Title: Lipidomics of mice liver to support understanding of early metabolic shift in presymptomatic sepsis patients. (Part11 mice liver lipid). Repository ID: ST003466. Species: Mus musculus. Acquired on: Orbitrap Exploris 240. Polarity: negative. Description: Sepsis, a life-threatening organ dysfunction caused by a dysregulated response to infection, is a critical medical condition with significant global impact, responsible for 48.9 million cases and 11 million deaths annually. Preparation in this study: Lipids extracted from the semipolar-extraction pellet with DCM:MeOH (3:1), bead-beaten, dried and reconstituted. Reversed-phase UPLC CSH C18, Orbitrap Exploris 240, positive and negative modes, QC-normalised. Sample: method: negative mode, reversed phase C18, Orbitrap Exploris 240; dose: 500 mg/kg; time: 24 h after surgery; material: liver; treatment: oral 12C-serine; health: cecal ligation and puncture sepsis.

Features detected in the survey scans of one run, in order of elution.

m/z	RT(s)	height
1062.476	460	2.5e5
954.509	460	2.2e5
938.469	460	1.4e5
347.020	460	9.7e4
904.114	460	9.2e4
944.489	460	8.4e4
934.523	460	3.3e5
922.497	460	2.4e5
1016.481	460	1.7e5
873.159	460	1.5e5
928.506	460	1.3e5
1046.497	460	9.4e4
795.165	460	8.9e4
947.494	460	7.4e4
1074.513	460	6.0e4
688.492	461	3.6e5
1068.492	461	2.6e5
1006.521	461	1.8e5
990.481	461	1.7e5
208.977	461	1.2e5
876.574	461	1.0e5
793.167	461	9.8e4
1198.449	461	9.5e4
985.530	461	9.0e4
1136.481	461	8.0e4
1086.468	461	6.5e4
1130.463	462	1.8e5
1084.472	462	1.1e5
1018.486	462	1.0e5
945.494	462	6.3e4
1006.459	462	1.1e5
1061.475	462	9.6e4
1058.467	462	8.6e4
1022.499	462	8.0e4
203.978	462	7.5e4
877.504	462	7.1e4
258.952	462	6.8e4
502.859	463	6.2e4
204.974	464	2.2e5
1085.476	464	8.2e4
222.985	464	8.2e4
970.496	464	7.0e4
1042.495	464	8.0e4
495.244	464	7.7e4
313.054	464	7.4e4
821.550	465	1.0e5
980.523	465	8.3e4
300.013	465	7.0e4
310.931	465	6.8e4
1027.524	466	2.4e5
1094.508	466	1.9e5
942.555	466	1.5e5
888.532	466	1.3e5
846.569	466	9.9e4
843.167	466	9.5e4
225.002	466	7.0e4
902.506	466	6.2e4
912.537	466	1.6e5
832.588	466	1.1e5
1156.478	466	8.4e4
962.552	466	7.6e4
1089.495	466	7.6e4
1043.503	466	7.4e4
761.582	466	6.8e4
1010.544	466	6.3e4
1048.505	466	6.0e4
746.137	467	1.0e5
820.550	468	2.7e5
880.539	468	2.5e5
845.565	468	1.8e5
990.550	468	9.8e4
975.516	468	6.3e4
1088.492	468	1.4e5
1497.072	468	1.1e5
885.452	468	9.8e4
217.866	469	3.4e5
744.139	469	3.1e5
241.947	469	3.1e5
883.433	469	2.6e5
229.921	469	2.6e5
205.840	469	2.5e5
229.874	469	2.5e5
512.166	469	2.5e5
239.903	469	2.3e5
925.440	469	2.1e5
929.433	469	2.0e5
997.422	469	1.9e5
1033.547	469	1.8e5
271.921	469	1.7e5
522.195	469	1.7e5
1019.500	469	1.3e5
943.479	469	1.3e5
1015.508	469	1.2e5
626.252	469	1.1e5
1059.393	469	9.0e4
231.871	469	8.9e4
209.834	469	8.6e4
976.509	469	8.4e4
747.136	469	8.3e4
299.919	469	7.9e4
